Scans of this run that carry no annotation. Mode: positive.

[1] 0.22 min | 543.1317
112.896|4, 272.064|3, 362.003|3, 365.105|100, 366.110|11, 367.112|2, 543.132|63

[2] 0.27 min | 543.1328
191.038|3, 200.044|4, 204.087|4, 263.059|3, 272.065|9, 281.070|4, 362.095|6, 365.106|100, 366.109|10, 543.133|49

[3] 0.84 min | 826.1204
146.059|2, 188.070|26, 189.070|3, 203.052|5, 205.097|11, 622.030|100, 623.034|13, 644.011|6

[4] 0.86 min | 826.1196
146.060|2, 188.070|29, 189.073|3, 203.053|3, 205.097|14, 540.007|2, 622.030|100, 623.031|15, 624.035|2, 644.011|5

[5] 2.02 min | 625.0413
393.971|3, 455.987|2, 475.993|2, 477.989|5, 540.005|11, 558.017|4, 622.029|100, 623.032|17

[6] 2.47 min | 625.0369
393.969|3, 475.993|2, 477.989|4, 540.006|11, 558.017|4, 622.029|100, 623.033|18

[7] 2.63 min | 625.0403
393.972|2, 455.987|2, 475.994|3, 477.990|4, 540.006|11, 558.016|4, 622.029|100, 623.032|17

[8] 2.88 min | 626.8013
241.080|7, 385.255|11, 477.996|5, 541.009|10, 542.007|11, 559.032|5, 560.020|9, 623.030|38, 624.034|100, 625.031|14

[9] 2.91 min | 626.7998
385.250|3, 540.010|6, 541.009|7, 542.010|10, 559.014|3, 560.017|5, 622.030|8, 623.030|49, 624.035|100, 625.031|10

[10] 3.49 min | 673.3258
120.080|53, 129.103|20, 136.075|100, 207.112|93, 235.107|98, 283.143|34, 355.198|25, 382.176|45, 401.211|17, 669.358|17

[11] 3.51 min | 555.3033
129.102|25, 136.075|100, 137.079|10, 146.093|6, 169.133|14, 197.128|9, 239.149|8, 240.133|11, 299.139|27, 399.259|8

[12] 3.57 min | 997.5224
324.156|10, 437.241|14, 495.112|8, 552.267|9, 569.294|100, 570.292|28, 656.325|27, 752.383|10, 865.471|19, 997.520|46

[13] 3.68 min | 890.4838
171.112|34, 300.153|38, 452.216|52, 470.225|97, 488.236|45, 569.294|100, 587.302|61, 658.343|65, 759.391|38, 890.484|85

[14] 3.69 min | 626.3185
129.102|5, 136.075|14, 215.139|8, 478.995|4, 504.258|6, 540.007|4, 541.009|13, 622.029|7, 623.032|100, 624.033|29

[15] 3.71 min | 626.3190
136.076|4, 215.142|3, 478.988|5, 540.008|4, 541.010|11, 542.010|3, 559.023|4, 622.030|5, 623.031|100, 624.034|24

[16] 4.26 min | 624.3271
455.987|2, 475.993|2, 477.990|4, 540.005|11, 558.018|4, 622.029|100

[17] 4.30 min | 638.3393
120.081|21, 129.103|46, 187.108|32, 200.141|19, 233.128|58, 261.123|55, 333.065|100, 424.185|38, 583.316|19, 623.318|23

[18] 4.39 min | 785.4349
120.081|100, 129.101|18, 136.075|20, 173.127|31, 226.118|20, 261.125|26, 279.168|30, 354.214|18, 425.253|16, 782.470|16

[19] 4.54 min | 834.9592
136.075|99, 169.134|23, 181.097|59, 197.129|26, 229.155|78, 292.129|100, 421.173|72, 624.876|29, 625.379|30, 834.961|56

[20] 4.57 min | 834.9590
136.075|81, 169.133|32, 181.097|52, 229.153|74, 275.103|21, 292.128|100, 293.133|27, 421.173|56, 624.878|24, 834.957|30

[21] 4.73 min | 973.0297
342.238|62, 370.138|41, 400.150|45, 499.184|62, 529.192|70, 930.507|40, 931.009|38, 945.513|94, 946.011|100, 946.516|48

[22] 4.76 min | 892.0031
136.076|64, 169.133|21, 181.097|44, 197.128|19, 292.129|100, 293.131|19, 342.239|36, 421.172|63, 681.419|23, 892.002|60

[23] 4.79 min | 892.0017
136.076|73, 169.133|25, 181.097|48, 197.128|27, 211.144|21, 292.129|100, 342.240|39, 421.172|66, 681.419|27, 891.999|53

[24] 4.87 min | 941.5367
136.075|87, 181.098|40, 197.128|20, 211.143|18, 231.172|17, 292.130|100, 421.173|60, 441.307|34, 825.953|18, 941.534|68

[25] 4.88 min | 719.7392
86.097|39, 230.139|37, 231.171|100, 327.172|55, 355.165|44, 357.180|60, 385.175|60, 513.236|45, 612.268|42, 642.277|61

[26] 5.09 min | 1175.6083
203.101|15, 231.096|20, 244.126|25, 245.127|8, 318.128|9, 341.183|100, 342.184|16, 395.228|8, 488.251|12, 673.333|7

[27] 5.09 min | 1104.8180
120.080|11, 173.128|12, 197.131|10, 244.129|25, 341.182|100, 342.185|16, 344.180|10, 488.255|10, 504.254|10, 526.263|13

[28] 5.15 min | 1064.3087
120.082|11, 173.128|9, 244.129|30, 245.130|6, 296.165|6, 302.168|7, 341.182|100, 342.186|17, 395.234|8, 526.271|7

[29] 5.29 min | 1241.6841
441.306|100, 649.825|61, 730.952|67, 734.877|58, 807.906|70, 864.453|85, 920.993|74, 1131.074|58, 1131.574|79, 1151.691|94

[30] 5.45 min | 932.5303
136.075|100, 169.133|68, 197.129|54, 231.170|85, 292.130|54, 441.308|47, 667.845|68, 801.432|50, 914.515|66, 915.518|49

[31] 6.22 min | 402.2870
158.116|3, 172.134|10, 174.074|3, 230.137|19, 231.141|3, 286.201|100, 287.204|15, 402.284|3

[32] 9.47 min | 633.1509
223.060|8, 225.033|4, 287.005|13, 299.063|6, 301.063|8, 355.070|8, 356.072|6, 357.070|12, 633.152|100

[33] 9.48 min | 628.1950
223.063|40, 225.044|39, 285.010|44, 299.062|59, 300.064|18, 355.070|100, 356.069|35, 357.069|21, 359.027|29, 371.105|21

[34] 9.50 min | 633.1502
224.067|6, 225.043|8, 227.041|7, 286.014|8, 287.006|9, 301.063|9, 355.070|9, 356.070|12, 357.069|15, 633.149|100

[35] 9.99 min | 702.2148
223.065|58, 225.041|25, 285.010|33, 299.061|67, 300.064|25, 355.071|100, 356.073|42, 359.029|44, 371.103|22, 429.093|28

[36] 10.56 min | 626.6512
393.974|6, 478.992|5, 540.008|6, 541.004|14, 542.013|9, 559.018|7, 622.042|5, 623.032|100, 624.032|53, 625.041|12

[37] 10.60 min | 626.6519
456.991|5, 478.988|9, 479.996|4, 540.012|5, 541.006|21, 542.015|6, 559.013|6, 623.031|100, 624.032|65, 625.034|5

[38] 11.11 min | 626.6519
287.947|6, 393.972|8, 456.984|6, 477.988|7, 478.990|9, 541.017|12, 622.032|6, 623.035|100, 624.032|85, 625.043|6

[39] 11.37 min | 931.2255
929.225|100, 931.223|56

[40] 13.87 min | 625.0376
393.971|3, 455.987|2, 475.993|3, 477.988|4, 540.005|12, 558.015|4, 622.029|100, 623.032|18

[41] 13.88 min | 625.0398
393.970|2, 475.993|2, 477.990|4, 540.006|11, 558.017|4, 622.029|100, 623.032|18

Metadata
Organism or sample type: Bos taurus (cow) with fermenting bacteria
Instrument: maXis
Method: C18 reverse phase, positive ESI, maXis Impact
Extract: ethanol-water (19:1)
Brand: Oikos
Material: yogurt
Data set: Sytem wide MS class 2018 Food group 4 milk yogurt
